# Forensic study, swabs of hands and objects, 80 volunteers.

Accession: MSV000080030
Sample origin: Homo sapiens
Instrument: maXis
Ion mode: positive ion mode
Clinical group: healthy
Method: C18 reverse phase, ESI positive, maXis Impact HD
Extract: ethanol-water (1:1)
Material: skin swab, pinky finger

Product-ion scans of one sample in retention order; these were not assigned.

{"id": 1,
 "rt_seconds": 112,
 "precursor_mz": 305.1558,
 "mzs": [305.1550, 261.0874, 247.1862, 247.0628, 246.1764, 245.0731, 244.1514, 216.0866, 207.1028, 199.0559, 193.0845, 189.9210, 163.0842, 146.0822, 138.9015, 137.0627, 129.1342, 117.0711, 115.0622, 115.0388, 113.0750, 101.0672],
 "intensities": [100, 14, 12, 14, 21, 15, 13, 12, 12, 12, 12, 22, 12, 17, 13, 28, 12, 12, 15, 14, 13, 12]}

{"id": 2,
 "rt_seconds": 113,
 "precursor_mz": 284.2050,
 "mzs": [266.2520, 262.9699, 255.0455, 252.1174, 249.1183, 241.9016, 239.1437, 238.0768, 230.1205, 215.0272, 183.1043, 175.0735, 162.1412, 161.0900, 159.1255, 135.0188, 133.0858, 120.0755, 117.0947, 100.0545, 95.0832, 89.0567],
 "intensities": [48, 36, 40, 36, 49, 33, 55, 40, 34, 39, 42, 35, 37, 40, 36, 36, 40, 42, 36, 38, 38, 100]}

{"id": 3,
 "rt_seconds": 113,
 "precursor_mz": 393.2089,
 "mzs": [393.2116, 391.1987, 391.1240, 347.1784, 336.9395, 309.1766, 307.1247, 297.0980, 293.0992, 292.1266, 283.2023, 275.9597, 256.0806, 245.1340, 231.1137, 231.0804, 198.1082, 185.1111, 181.0825, 174.1042, 167.0325, 143.1054],
 "intensities": [100, 12, 8, 9, 9, 8, 8, 11, 8, 9, 9, 10, 10, 9, 9, 11, 10, 10, 11, 12, 8, 9]}

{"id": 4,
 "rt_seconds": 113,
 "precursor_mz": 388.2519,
 "mzs": [386.1861, 378.9928, 372.2297, 371.2251, 356.0761, 342.1519, 340.1106, 320.0930, 297.9861, 274.0049, 265.1600, 243.1322, 243.0934, 226.0525, 215.0855, 206.9884, 200.0970, 195.1174, 183.1581, 167.0069, 133.0864, 123.1180],
 "intensities": [53, 46, 45, 84, 39, 49, 45, 42, 41, 49, 42, 56, 45, 40, 43, 39, 56, 38, 42, 44, 100, 51]}

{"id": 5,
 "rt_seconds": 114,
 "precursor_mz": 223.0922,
 "mzs": [223.0912, 212.0555, 206.0800, 204.0988, 204.0617, 203.0237, 186.1349, 182.0836, 181.0658, 176.0534, 156.9863, 154.0955, 149.1051, 148.1212, 148.0365, 139.1125, 119.0506, 112.0501, 103.0695, 99.0035, 97.0237, 84.0472],
 "intensities": [100, 36, 25, 19, 19, 19, 21, 21, 18, 17, 21, 23, 26, 19, 18, 18, 20, 19, 31, 25, 26, 19]}

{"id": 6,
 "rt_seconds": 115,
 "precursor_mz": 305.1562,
 "mzs": [305.1553, 288.1855, 287.0957, 287.0687, 285.9457, 285.0590, 263.9866, 219.8523, 218.0462, 205.1139, 200.0213, 199.0918, 187.1263, 184.0526, 163.0260, 150.0558, 148.1576, 146.1072, 146.0788, 145.1006, 137.0586, 136.0650],
 "intensities": [100, 7, 7, 14, 8, 8, 7, 7, 8, 8, 7, 7, 7, 7, 8, 10, 7, 8, 34, 7, 11, 7]}

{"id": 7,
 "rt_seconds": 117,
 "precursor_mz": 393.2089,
 "mzs": [393.2106, 391.1560, 371.6531, 355.1807, 346.9049, 292.1305, 291.0883, 287.1202, 267.1582, 258.0899, 253.1035, 230.0424, 222.0808, 207.0201, 187.1155, 182.0838, 167.0379, 155.0843, 149.0275, 144.1062, 125.0557, 120.0757],
 "intensities": [100, 8, 8, 7, 8, 8, 8, 8, 7, 7, 9, 7, 7, 7, 8, 7, 7, 9, 13, 9, 7, 7]}

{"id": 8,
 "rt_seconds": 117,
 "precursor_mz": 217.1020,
 "mzs": [217.1043, 210.1149, 200.1366, 199.1041, 192.1330, 183.0989, 182.0463, 181.1462, 159.1006, 155.1041, 155.0720, 148.0584, 145.0862, 144.0802, 141.0017, 139.0540, 137.1036, 126.0514, 125.0980, 111.0466, 97.0629, 91.0563],
 "intensities": [74, 17, 20, 24, 21, 54, 19, 19, 18, 19, 31, 18, 18, 100, 22, 19, 17, 19, 22, 18, 18, 22]}

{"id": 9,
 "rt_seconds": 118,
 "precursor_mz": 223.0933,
 "mzs": [223.0913, 207.1387, 205.1908, 200.9756, 200.0945, 199.0722, 189.0402, 176.0641, 171.0856, 160.2008, 159.9694, 149.0227, 147.1021, 141.9523, 140.1039, 139.0751, 138.8806, 136.0744, 133.9724, 130.9956, 104.0406, 74.9600],
 "intensities": [100, 19, 11, 17, 14, 22, 5, 19, 31, 12, 33, 12, 19, 15, 15, 18, 17, 21, 18, 9, 26, 2]}

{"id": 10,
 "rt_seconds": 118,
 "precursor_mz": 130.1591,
 "mzs": [130.1564, 128.0568, 112.0986, 95.0485, 87.0051],
 "intensities": [100, 16, 11, 10, 17]}

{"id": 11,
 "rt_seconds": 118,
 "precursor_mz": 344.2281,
 "mzs": [327.1935, 298.8959, 284.1134, 267.0413, 264.0675, 239.1581, 233.0613, 214.0812, 213.0470, 206.9687, 192.0972, 191.0325, 185.0817, 177.0520, 157.0562, 154.0587, 147.0828, 136.0790, 133.1201, 133.0871, 90.0707, 86.1008],
 "intensities": [100, 30, 34, 29, 36, 28, 34, 35, 30, 28, 40, 30, 62, 30, 29, 30, 36, 29, 34, 32, 30, 37]}

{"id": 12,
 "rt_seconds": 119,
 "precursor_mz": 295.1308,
 "mzs": [295.1287, 279.1736, 279.1353, 279.0988, 278.1108, 277.1266, 259.1481, 257.2571, 256.2697, 239.1550, 214.0870, 189.0047, 186.0860, 183.1089, 183.0347, 182.0775, 166.0830, 164.0953, 120.0775, 116.9809, 97.1041, 86.0953],
 "intensities": [100, 57, 40, 42, 46, 42, 41, 40, 52, 43, 54, 38, 44, 58, 50, 46, 65, 64, 70, 37, 44, 40]}

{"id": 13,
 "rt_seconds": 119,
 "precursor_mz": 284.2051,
 "mzs": [266.8528, 265.0730, 263.1203, 261.1617, 248.1094, 239.1508, 219.0719, 203.1145, 195.1260, 189.0156, 183.0821, 179.0068, 177.0652, 173.0909, 153.9649, 147.1190, 134.0838, 133.0845, 125.0757, 122.0837, 95.0882, 89.0591],
 "intensities": [21, 23, 23, 23, 20, 100, 20, 20, 24, 21, 26, 20, 22, 23, 23, 21, 23, 71, 20, 20, 22, 22]}

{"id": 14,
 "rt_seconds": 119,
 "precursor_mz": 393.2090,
 "mzs": [393.2081, 391.1925, 377.1866, 375.2064, 352.2271, 335.1689, 315.6844, 303.9769, 300.1002, 299.1150, 247.0490, 245.0752, 236.0693, 218.0844, 200.1422, 197.1109, 195.1176, 166.0835, 165.0936, 149.0213, 139.0611, 133.0926],
 "intensities": [100, 6, 6, 7, 10, 6, 6, 6, 7, 7, 6, 6, 8, 6, 7, 7, 8, 6, 7, 6, 6, 6]}

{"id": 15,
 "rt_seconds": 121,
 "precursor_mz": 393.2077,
 "mzs": [393.2107, 391.2037, 391.1521, 374.1252, 348.1723, 347.2234, 313.0742, 309.1420, 303.0834, 253.1320, 245.1032, 241.1111, 237.0538, 230.1389, 223.0941, 221.0743, 213.1224, 210.0486, 195.1093, 195.0829, 192.9992, 174.1071],
 "intensities": [100, 7, 12, 8, 7, 7, 6, 7, 7, 6, 8, 7, 7, 8, 7, 8, 8, 7, 6, 13, 7, 7]}

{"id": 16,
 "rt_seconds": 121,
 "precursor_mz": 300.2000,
 "mzs": [300.2005, 298.2199, 284.1867, 283.1782, 277.0708, 271.0649, 263.0959, 254.2402, 239.1242, 226.1216, 223.1244, 185.1195, 177.1313, 177.1119, 143.1033, 142.0802, 133.0856, 130.0622, 128.0771, 95.0504, 89.0642, 85.0636],
 "intensities": [10, 12, 15, 100, 20, 11, 10, 13, 11, 11, 10, 10, 11, 13, 10, 12, 32, 11, 11, 13, 12, 16]}

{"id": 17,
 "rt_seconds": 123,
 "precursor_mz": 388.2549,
 "mzs": [388.2492, 373.1187, 371.2236, 366.6804, 357.1092, 327.0917, 301.0693, 274.1602, 243.1063, 228.0599, 226.1128, 224.0966, 222.7535, 218.0934, 215.0597, 195.1289, 160.0852, 134.0875, 133.0827, 131.0708, 119.0888, 89.0579],
 "intensities": [64, 35, 100, 38, 34, 34, 29, 29, 32, 31, 34, 29, 32, 36, 39, 37, 28, 30, 37, 30, 32, 44]}

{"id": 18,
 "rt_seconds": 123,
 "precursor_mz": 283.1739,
 "mzs": [283.1711, 267.1570, 264.1454, 262.0652, 247.1374, 239.1440, 230.0714, 224.0875, 223.0920, 223.0502, 205.1196, 200.0691, 182.0812, 177.1393, 177.1116, 173.0935, 163.0794, 134.0901, 133.0851, 107.0672, 96.0862, 89.0615],
 "intensities": [100, 23, 19, 20, 30, 31, 22, 19, 38, 21, 21, 24, 20, 20, 50, 19, 19, 21, 57, 30, 23, 24]}

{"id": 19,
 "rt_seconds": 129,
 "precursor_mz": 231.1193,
 "mzs": [231.1195, 229.1535, 213.0786, 213.0380, 212.0961, 202.0900, 199.0748, 188.0709, 187.1234, 175.0972, 172.1348, 171.0671, 160.0622, 156.1008, 156.0834, 155.0990, 152.0748, 149.1099, 114.0990, 113.9667, 97.0589, 80.0341],
 "intensities": [100, 26, 38, 31, 30, 27, 29, 30, 33, 32, 30, 35, 29, 26, 26, 28, 25, 35, 25, 36, 32, 28]}

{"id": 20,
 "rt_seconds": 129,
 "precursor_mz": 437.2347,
 "mzs": [437.2356, 421.1533, 420.2155, 375.1120, 361.1711, 358.6617, 357.2062, 354.1732, 326.1678, 316.1256, 299.1025, 271.0908, 260.1504, 239.0926, 239.0639, 224.1200, 199.1028, 195.0878, 194.0748, 189.0618, 155.0866, 148.8430],
 "intensities": [100, 7, 6, 5, 5, 7, 6, 5, 5, 5, 5, 5, 8, 5, 7, 6, 5, 15, 5, 5, 5, 5]}

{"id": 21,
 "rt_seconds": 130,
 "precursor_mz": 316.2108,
 "mzs": [316.2077, 313.8395, 300.1244, 275.0682, 273.0779, 264.0732, 227.0905, 210.1464, 209.1102, 205.0910, 197.0795, 189.1192, 189.0099, 173.0881, 169.9639, 149.0588, 143.0888, 137.1011, 132.0304, 123.1111, 103.0352, 99.0450],
 "intensities": [100, 26, 27, 26, 29, 26, 28, 30, 29, 27, 26, 28, 32, 25, 26, 43, 24, 25, 27, 29, 26, 31]}

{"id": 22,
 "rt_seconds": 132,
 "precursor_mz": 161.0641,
 "mzs": [161.0659, 148.0571, 143.9993, 143.0710, 142.0921, 142.0210, 141.9604, 139.0529, 138.0432, 137.0105, 133.0651, 133.0490, 126.0559, 126.0403, 125.0595, 116.0026, 115.0732, 114.0941, 100.1163, 97.0669, 95.0233, 76.0725],
 "intensities": [100, 26, 11, 12, 10, 10, 10, 19, 9, 8, 11, 13, 11, 12, 30, 10, 12, 8, 11, 13, 8, 9]}

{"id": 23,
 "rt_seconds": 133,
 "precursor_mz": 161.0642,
 "mzs": [161.0664, 152.0544, 148.0565, 145.0121, 144.0752, 143.1200, 143.0914, 143.0679, 139.9769, 139.0537, 126.0470, 124.0840, 123.0984, 117.0412, 115.0945, 115.0727, 114.0837, 111.0237, 104.0305, 100.9855, 97.0630, 97.0160],
 "intensities": [100, 6, 7, 5, 5, 6, 6, 9, 4, 6, 6, 6, 6, 8, 5, 5, 5, 5, 5, 5, 4, 6]}

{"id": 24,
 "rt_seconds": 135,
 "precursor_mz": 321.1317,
 "mzs": [321.1353, 319.1355, 315.0913, 315.0560, 303.3361, 287.8685, 275.1285, 262.1396, 261.1329, 260.0641, 256.1201, 216.0490, 207.1088, 201.1023, 199.0694, 199.0273, 188.0893, 188.0654, 161.0599, 155.0472, 140.0450, 125.0535],
 "intensities": [71, 100, 15, 12, 13, 16, 12, 13, 19, 16, 13, 14, 13, 15, 14, 22, 16, 32, 13, 15, 13, 13]}

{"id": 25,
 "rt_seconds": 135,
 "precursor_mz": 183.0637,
 "mzs": [167.0662, 166.0989, 165.0901, 161.0682, 155.0695, 141.9581, 140.1085, 137.0968, 126.9883, 123.0772, 121.1038, 120.0299, 119.0864, 111.0844, 100.0189, 99.0392, 97.9954, 97.9780, 97.9705, 97.0649, 95.0855, 95.0174],
 "intensities": [48, 49, 46, 66, 52, 88, 50, 50, 46, 100, 50, 53, 50, 49, 49, 46, 47, 52, 46, 56, 51, 63]}

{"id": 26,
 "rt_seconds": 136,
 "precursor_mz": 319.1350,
 "mzs": [319.1384, 317.1269, 302.0321, 261.1288, 260.1474, 243.1277, 239.0719, 233.0187, 228.1767, 210.1119, 206.1343, 201.1123, 188.0629, 163.1098, 143.0977, 135.0698, 129.0846, 125.8282, 115.0901, 102.0931, 101.0013, 88.0260],
 "intensities": [100, 27, 17, 41, 19, 18, 20, 17, 18, 22, 18, 53, 23, 17, 19, 17, 19, 19, 18, 21, 19, 18]}

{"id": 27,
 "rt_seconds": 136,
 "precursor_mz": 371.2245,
 "mzs": [371.2228, 357.2077, 353.3658, 341.6523, 341.0794, 327.2019, 327.1772, 325.1922, 324.1875, 309.1460, 261.1101, 213.1136, 195.1287, 178.1221, 168.1006, 153.0929, 133.0867, 131.0684, 128.0815, 114.0538, 110.0600, 89.0615],
 "intensities": [100, 23, 23, 25, 27, 24, 22, 23, 31, 23, 22, 22, 26, 24, 31, 24, 32, 38, 23, 29, 23, 55]}

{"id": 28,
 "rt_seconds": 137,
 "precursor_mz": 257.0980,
 "mzs": [257.1011, 247.1052, 239.1423, 224.1052, 221.0873, 204.1157, 200.0718, 192.9963, 169.9666, 167.0661, 160.9917, 159.0830, 157.0860, 156.1390, 138.0525, 133.0879, 125.0931, 125.0584, 114.0453, 111.0786, 107.0487, 76.1089],
 "intensities": [100, 26, 27, 29, 32, 26, 33, 26, 26, 30, 26, 30, 27, 74, 26, 26, 26, 27, 26, 46, 26, 27]}

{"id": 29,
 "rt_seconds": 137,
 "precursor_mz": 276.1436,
 "mzs": [274.1631, 269.1372, 260.1217, 257.1358, 233.1674, 229.1487, 212.0759, 205.0370, 192.0833, 190.0719, 183.0991, 179.0386, 176.0508, 169.1150, 169.0582, 162.0459, 159.0905, 141.0867, 123.0793, 116.0740, 113.1090, 102.0569],
 "intensities": [78, 69, 96, 99, 71, 79, 65, 74, 100, 69, 66, 67, 69, 68, 68, 69, 73, 62, 98, 70, 70, 73]}

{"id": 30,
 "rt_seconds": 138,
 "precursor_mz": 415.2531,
 "mzs": [415.2470, 413.1192, 397.1471, 371.2206, 327.2075, 292.1680, 286.0855, 267.1291, 255.1190, 249.0780, 242.0690, 234.0700, 221.1365, 216.1185, 193.0545, 177.1116, 159.0669, 134.0897, 133.0848, 117.0197, 107.0652, 89.0584],
 "intensities": [100, 15, 15, 26, 21, 15, 15, 16, 17, 15, 15, 16, 15, 15, 15, 45, 17, 32, 49, 15, 14, 32]}

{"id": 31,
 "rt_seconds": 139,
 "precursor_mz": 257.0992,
 "mzs": [257.0965, 255.2110, 253.0624, 249.1343, 240.1181, 239.0996, 236.0876, 226.0438, 223.0858, 220.0882, 212.1252, 193.1263, 193.0710, 185.0437, 167.1073, 156.1330, 131.1026, 113.1006, 113.0604, 111.0739, 107.0528, 76.0430],
 "intensities": [100, 14, 14, 18, 14, 14, 19, 16, 14, 14, 14, 17, 14, 17, 14, 25, 15, 17, 18, 14, 14, 15]}

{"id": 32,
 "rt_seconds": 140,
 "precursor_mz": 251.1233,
 "mzs": [251.1237, 243.1495, 243.1216, 241.1419, 233.1311, 217.1021, 217.0054, 216.0840, 210.0400, 206.1030, 201.9489, 193.0750, 193.0020, 192.7756, 192.0724, 168.0800, 152.9823, 152.0470, 140.0332, 134.1081, 115.0688, 111.0403],
 "intensities": [100, 9, 10, 8, 8, 15, 9, 9, 9, 9, 11, 9, 9, 9, 8, 9, 8, 12, 9, 11, 10, 8]}

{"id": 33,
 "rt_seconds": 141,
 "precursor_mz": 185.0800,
 "mzs": [183.0775, 177.0756, 171.0620, 167.1046, 166.0629, 158.1291, 153.0546, 151.0733, 149.0953, 141.1149, 141.0947, 139.0333, 137.0336, 135.0143, 125.0587, 124.1193, 123.0810, 121.0993, 100.0327, 95.0864, 86.0989, 84.9645],
 "intensities": [52, 57, 52, 93, 51, 77, 47, 79, 49, 47, 63, 47, 46, 48, 48, 55, 69, 53, 47, 100, 49, 48]}

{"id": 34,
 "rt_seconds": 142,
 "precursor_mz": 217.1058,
 "mzs": [217.1039, 203.1341, 200.0970, 199.0976, 182.0917, 181.0845, 174.1122, 173.0811, 173.0563, 169.9769, 161.0446, 157.0959, 155.0545, 153.0387, 147.0730, 135.1136, 125.0581, 119.0865, 111.0444, 99.0470, 98.0622, 95.0852],
 "intensities": [100, 27, 23, 20, 27, 24, 22, 36, 19, 30, 22, 20, 23, 21, 35, 18, 20, 22, 22, 18, 22, 23]}

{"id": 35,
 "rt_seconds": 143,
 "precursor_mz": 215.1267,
 "mzs": [215.1295, 211.2082, 210.1204, 204.0701, 203.0746, 200.0970, 199.1392, 199.0932, 199.0354, 198.1446, 197.0799, 181.0885, 173.0828, 163.9765, 163.0817, 159.0377, 155.1114, 131.9254, 127.0732, 121.0643, 113.0941, 99.0450],
 "intensities": [100, 11, 11, 11, 10, 11, 12, 22, 12, 14, 11, 16, 17, 13, 12, 11, 11, 14, 11, 11, 12, 16]}

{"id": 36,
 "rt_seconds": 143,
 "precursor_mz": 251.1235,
 "mzs": [251.1255, 217.1061, 210.9425, 205.1250, 201.0852, 199.1280, 192.1493, 179.0704, 175.1129, 163.0792, 155.0693, 143.0698, 133.0855, 133.0649, 128.0589, 127.0508, 121.0400, 103.0775, 103.0576, 102.0568, 101.0212, 99.0429],
 "intensities": [100, 40, 18, 15, 15, 23, 17, 20, 19, 19, 19, 21, 20, 21, 24, 19, 26, 18, 19, 17, 17, 18]}

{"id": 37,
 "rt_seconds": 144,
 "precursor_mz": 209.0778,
 "mzs": [209.0750, 190.1265, 187.1342, 187.0418, 178.0529, 172.1269, 167.0891, 166.0859, 163.1087, 157.1108, 155.0495, 154.0535, 149.0953, 137.0592, 136.0000, 119.0843, 113.9604, 107.1062, 107.0527, 105.0334, 99.0430, 95.0444],
 "intensities": [100, 17, 17, 16, 17, 19, 18, 17, 21, 18, 17, 16, 16, 19, 22, 24, 19, 22, 17, 18, 18, 17]}

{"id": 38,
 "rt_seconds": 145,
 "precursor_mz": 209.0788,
 "mzs": [209.0755, 198.1502, 197.0827, 193.1525, 192.0832, 191.0624, 190.1312, 190.0498, 172.1217, 165.1266, 160.0547, 149.0638, 139.0539, 133.1039, 124.0462, 120.0793, 117.0883, 112.9948, 105.0323, 99.0430, 95.0842, 91.0543],
 "intensities": [100, 18, 22, 29, 21, 23, 20, 21, 19, 19, 25, 21, 24, 26, 27, 21, 20, 23, 23, 23, 20, 26]}

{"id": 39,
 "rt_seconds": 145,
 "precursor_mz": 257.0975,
 "mzs": [257.0950, 241.1540, 239.1562, 221.1117, 194.1191, 193.0901, 189.0044, 183.1017, 181.1165, 181.0657, 177.1311, 153.0436, 151.1021, 145.0453, 141.0582, 139.0773, 137.0558, 136.1067, 131.1013, 121.9232, 101.0632, 91.0638],
 "intensities": [100, 18, 17, 20, 22, 16, 17, 18, 19, 18, 16, 19, 18, 16, 19, 22, 19, 19, 17, 23, 18, 16]}

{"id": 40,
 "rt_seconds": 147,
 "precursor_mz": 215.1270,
 "mzs": [215.1295, 201.1417, 198.0888, 195.0587, 183.0561, 182.0381, 173.0846, 168.0671, 165.0220, 160.0472, 155.1134, 152.0199, 151.0778, 147.0008, 137.0616, 124.1658, 117.0475, 115.0751, 111.0382, 102.0549, 101.0233, 96.9826],
 "intensities": [100, 12, 14, 13, 11, 13, 13, 13, 14, 16, 13, 14, 13, 11, 14, 13, 14, 13, 13, 13, 13, 15]}

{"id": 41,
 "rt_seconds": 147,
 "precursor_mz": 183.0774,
 "mzs": [183.0754, 172.0826, 165.0912, 163.0208, 161.0925, 161.0600, 159.9675, 152.0566, 151.0728, 149.0953, 148.0945, 148.0486, 147.0899, 140.9756, 137.0982, 123.1291, 123.0783, 120.0777, 119.0496, 115.9810, 97.9679, 90.8894],
 "intensities": [100, 11, 10, 11, 13, 38, 16, 12, 13, 11, 14, 14, 11, 11, 11, 12, 20, 11, 10, 12, 10, 11]}

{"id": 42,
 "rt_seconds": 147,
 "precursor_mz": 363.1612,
 "mzs": [363.1620, 361.1809, 347.1378, 346.0312, 342.0822, 319.1158, 306.8705, 305.1542, 291.0642, 255.0837, 251.1210, 232.1181, 224.0962, 213.0525, 167.1020, 167.0480, 158.0891, 158.0216, 144.0726, 123.9488, 114.0920, 106.0452],
 "intensities": [100, 9, 7, 7, 6, 7, 7, 19, 6, 7, 13, 6, 7, 6, 7, 7, 7, 8, 7, 6, 6, 7]}

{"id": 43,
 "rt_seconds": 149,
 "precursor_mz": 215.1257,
 "mzs": [215.1251, 199.0972, 193.1012, 171.1217, 169.0735, 167.0094, 163.0919, 159.0954, 155.0990, 155.0668, 154.1215, 149.0346, 143.1066, 137.0918, 135.1136, 113.0996, 112.0437, 111.0402, 95.0483, 94.0732, 93.0607, 75.0167],
 "intensities": [100, 7, 8, 7, 9, 9, 7, 9, 10, 13, 8, 8, 9, 8, 7, 8, 8, 8, 8, 8, 7, 9]}

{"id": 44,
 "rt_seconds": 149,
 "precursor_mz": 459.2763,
 "mzs": [457.7417, 432.2400, 416.2473, 415.2514, 372.2277, 292.1301, 271.1219, 265.1633, 265.1417, 255.1169, 251.1508, 241.1398, 221.1361, 203.0552, 202.1009, 184.0686, 177.1113, 133.0861, 123.1160, 91.0619, 91.0410, 89.0580],
 "intensities": [36, 33, 39, 49, 35, 33, 37, 33, 33, 30, 30, 33, 46, 32, 31, 32, 83, 100, 31, 33, 32, 59]}

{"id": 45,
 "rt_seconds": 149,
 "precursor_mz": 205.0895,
 "mzs": [205.0883, 187.0949, 186.1729, 183.0807, 182.1061, 177.1073, 169.0813, 164.0300, 161.1368, 161.0629, 153.0510, 148.0703, 141.0926, 129.0510, 123.0821, 120.0820, 110.0620, 106.0534, 101.1132, 101.0652, 95.0348, 81.0671],
 "intensities": [100, 43, 19, 68, 21, 19, 17, 22, 20, 36, 20, 17, 19, 22, 17, 17, 20, 24, 24, 23, 22, 17]}

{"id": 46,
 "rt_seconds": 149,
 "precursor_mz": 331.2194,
 "mzs": [321.6919, 295.1311, 289.0545, 282.1629, 278.1767, 278.1303, 262.0681, 256.1217, 252.1400, 239.1024, 229.1601, 228.1593, 203.1199, 200.0604, 195.0619, 193.9944, 189.1143, 188.0027, 185.1652, 177.0669, 147.0609, 140.9992],
 "intensities": [14, 15, 14, 13, 15, 13, 21, 13, 13, 16, 22, 100, 18, 13, 15, 14, 14, 13, 13, 14, 13, 13]}

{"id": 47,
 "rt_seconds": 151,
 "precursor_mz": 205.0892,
 "mzs": [205.0894, 190.0473, 188.1038, 188.0766, 187.0975, 183.0750, 181.0285, 172.0593, 166.0835, 165.1217, 151.0436, 150.1069, 148.0850, 145.0120, 143.1009, 139.0506, 129.1117, 123.0939, 121.9739, 118.0584, 113.9626, 106.0515],
 "intensities": [100, 11, 22, 11, 17, 21, 11, 13, 12, 15, 11, 11, 11, 11, 13, 13, 12, 17, 12, 13, 15, 12]}

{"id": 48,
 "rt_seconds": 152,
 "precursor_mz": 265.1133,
 "mzs": [265.1110, 247.1364, 235.1172, 234.1337, 229.1236, 224.0368, 221.1186, 220.1383, 220.0911, 210.1379, 195.0981, 193.1245, 163.1504, 160.0598, 157.0013, 154.0932, 151.0827, 149.0979, 148.9741, 144.0894, 129.0598, 123.0828],
 "intensities": [100, 36, 43, 46, 33, 38, 38, 54, 40, 36, 42, 43, 48, 46, 36, 42, 36, 34, 36, 45, 43, 34]}

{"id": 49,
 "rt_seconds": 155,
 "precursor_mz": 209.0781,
 "mzs": [209.0771, 206.0631, 196.0796, 184.1147, 177.0599, 168.0337, 160.0549, 157.1135, 153.0881, 151.1145, 150.0972, 149.0964, 149.0589, 143.1009, 135.0804, 133.1050, 123.0829, 120.0517, 119.0953, 97.1021, 93.0666, 84.9648],
 "intensities": [100, 21, 14, 16, 12, 14, 17, 19, 12, 12, 16, 16, 15, 12, 16, 17, 13, 15, 16, 12, 15, 12]}

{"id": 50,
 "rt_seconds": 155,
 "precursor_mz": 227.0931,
 "mzs": [227.0971, 211.1254, 211.0952, 207.9880, 206.0745, 205.0541, 194.0584, 185.0464, 184.9626, 181.0543, 175.1158, 166.9583, 166.1399, 165.1357, 165.0936, 165.0502, 156.0811, 139.0728, 136.0442, 113.0583, 103.0393, 95.0446],
 "intensities": [100, 65, 43, 40, 40, 45, 37, 42, 38, 37, 47, 37, 37, 46, 40, 38, 37, 37, 38, 38, 43, 42]}

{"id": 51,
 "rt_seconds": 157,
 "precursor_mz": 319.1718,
 "mzs": [319.1705, 307.8362, 303.1387, 302.1421, 286.1777, 276.1747, 260.0513, 250.0702, 240.0103, 225.1272, 215.1266, 200.1440, 200.1056, 186.0619, 184.1308, 180.8894, 157.0761, 149.1003, 139.0704, 125.0646, 116.0668, 103.0554],
 "intensities": [100, 9, 7, 12, 7, 9, 7, 10, 8, 8, 7, 7, 9, 7, 7, 7, 8, 7, 16, 7, 7, 7]}

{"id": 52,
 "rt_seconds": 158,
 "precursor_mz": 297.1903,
 "mzs": [297.1901, 295.1324, 290.1834, 273.0781, 262.0201, 253.1604, 245.2245, 239.0842, 228.1228, 222.1514, 216.0840, 207.1460, 177.1067, 173.0984, 165.0910, 153.0865, 149.0202, 147.1056, 139.0470, 133.0865, 108.0837, 87.0459],
 "intensities": [100, 34, 23, 21, 18, 30, 17, 18, 17, 20, 17, 17, 18, 27, 21, 20, 18, 23, 25, 34, 20, 17]}

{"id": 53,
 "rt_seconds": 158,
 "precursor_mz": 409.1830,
 "mzs": [407.2730, 407.1871, 393.1833, 361.6801, 349.1898, 325.6693, 310.0864, 295.0870, 278.1647, 277.1038, 250.0671, 239.1124, 229.1598, 223.1303, 223.0620, 215.1266, 200.9980, 166.1143, 156.0736, 147.0804, 114.0921, 101.0593],
 "intensities": [16, 100, 8, 10, 9, 8, 9, 8, 12, 7, 11, 9, 8, 8, 8, 9, 8, 8, 9, 8, 9, 8]}

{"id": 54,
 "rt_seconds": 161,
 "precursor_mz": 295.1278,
 "mzs": [295.1304, 273.1373, 261.1333, 255.1157, 251.1780, 238.1508, 235.1306, 233.1294, 230.0936, 225.0885, 211.0756, 199.9904, 197.1109, 187.1291, 183.0158, 181.0809, 172.1350, 141.0844, 139.0486, 120.0805, 93.0743, 85.0636],
 "intensities": [100, 7, 7, 6, 8, 6, 7, 7, 7, 7, 10, 7, 7, 7, 8, 8, 7, 8, 13, 11, 7, 6]}

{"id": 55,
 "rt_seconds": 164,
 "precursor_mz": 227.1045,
 "mzs": [227.1046, 224.9603, 216.0899, 215.1004, 210.1571, 209.1491, 207.0517, 206.0917, 205.0914, 204.1131, 203.0608, 198.1225, 183.0777, 180.0963, 174.0678, 167.1447, 153.1176, 133.0995, 123.1251, 107.0817, 99.0789, 98.0998],
 "intensities": [100, 14, 15, 13, 20, 24, 18, 14, 26, 14, 14, 15, 13, 13, 16, 16, 17, 24, 15, 16, 13, 16]}

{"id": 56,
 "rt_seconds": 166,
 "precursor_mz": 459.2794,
 "mzs": [459.2741, 443.2032, 415.2509, 363.1638, 305.0941, 293.1337, 287.2618, 287.0854, 283.1183, 241.0963, 240.1152, 239.0938, 233.1130, 231.0545, 221.1418, 213.0493, 184.0965, 177.1132, 134.0875, 133.0852, 131.0662, 89.0607],
 "intensities": [100, 10, 9, 9, 29, 9, 10, 22, 11, 19, 10, 18, 12, 21, 18, 19, 10, 37, 15, 49, 12, 36]}

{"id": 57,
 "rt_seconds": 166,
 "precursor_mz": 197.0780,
 "mzs": [197.0799, 188.0767, 181.0901, 181.0714, 179.1180, 179.0654, 178.0613, 165.0604, 161.1028, 159.9594, 159.0029, 151.1146, 144.0752, 143.0867, 139.1127, 137.0943, 137.0641, 133.0605, 125.0891, 109.0696, 107.9722, 98.1096],
 "intensities": [100, 9, 10, 8, 9, 8, 8, 11, 9, 11, 7, 10, 8, 7, 12, 9, 10, 7, 10, 10, 7, 10]}

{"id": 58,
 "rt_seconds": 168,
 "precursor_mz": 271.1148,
 "mzs": [261.0815, 254.1582, 253.1244, 250.1112, 249.1171, 249.0582, 247.0249, 213.1118, 206.0974, 205.0969, 189.0391, 184.0770, 177.0997, 173.0909, 169.1178, 133.0972, 126.0626, 105.0712, 95.0892, 91.0544, 86.0934, 82.9429],
 "intensities": [92, 63, 66, 80, 87, 75, 100, 100, 73, 81, 80, 67, 63, 66, 63, 71, 69, 76, 68, 89, 74, 67]}

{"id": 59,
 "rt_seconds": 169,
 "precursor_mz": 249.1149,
 "mzs": [249.1143, 233.0692, 229.0669, 229.0334, 228.1016, 227.1056, 221.0701, 207.0855, 207.0530, 205.0917, 189.0828, 183.0715, 172.0750, 171.1011, 166.0912, 161.0923, 161.0612, 152.0616, 151.0412, 150.0606, 139.0516, 87.0459],
 "intensities": [100, 7, 3, 4, 3, 15, 3, 4, 6, 10, 4, 9, 3, 3, 3, 3, 7, 4, 3, 3, 4, 4]}

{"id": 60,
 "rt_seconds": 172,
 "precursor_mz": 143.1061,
 "mzs": [143.1092, 126.1031, 125.9824, 125.0946, 107.0834, 104.0103, 101.0954, 101.0575, 98.1078, 97.1004, 94.8878, 87.0405, 83.0852],
 "intensities": [58, 17, 8, 100, 8, 8, 9, 10, 38, 94, 10, 11, 13]}

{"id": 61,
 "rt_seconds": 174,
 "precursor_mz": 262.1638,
 "mzs": [260.0862, 259.0713, 246.1750, 243.1620, 233.1190, 227.1631, 223.1304, 223.0947, 216.1600, 209.1536, 204.0222, 202.1072, 194.1055, 187.1373, 181.0660, 165.0553, 133.0788, 131.0867, 129.0553, 121.1117, 111.0459, 97.0257],
 "intensities": [69, 80, 69, 75, 82, 80, 87, 69, 73, 92, 76, 70, 85, 94, 100, 93, 73, 76, 77, 83, 86, 70]}

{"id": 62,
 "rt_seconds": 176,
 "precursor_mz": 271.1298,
 "mzs": [271.1320, 261.8399, 257.0881, 253.1351, 249.1155, 233.0740, 230.1660, 227.1080, 219.0794, 219.0336, 196.0843, 186.1080, 181.0846, 179.0748, 177.1309, 171.1297, 161.0634, 139.0517, 121.0951, 116.0710, 114.0963, 86.1045],
 "intensities": [100, 16, 17, 22, 37, 31, 15, 27, 16, 17, 19, 16, 22, 16, 16, 20, 18, 19, 28, 16, 17, 17]}

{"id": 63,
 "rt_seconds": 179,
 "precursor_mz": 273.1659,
 "mzs": [273.1661, 267.1384, 254.0561, 253.0938, 217.1839, 198.1531, 183.0748, 177.1070, 175.0893, 168.1029, 164.0963, 155.0999, 151.1153, 146.0904, 133.0862, 131.0714, 112.0838, 111.0821, 111.0675, 102.0680, 89.0605, 86.0989],
 "intensities": [100, 5, 6, 6, 5, 5, 5, 10, 5, 7, 5, 9, 6, 6, 10, 5, 5, 5, 8, 6, 8, 5]}
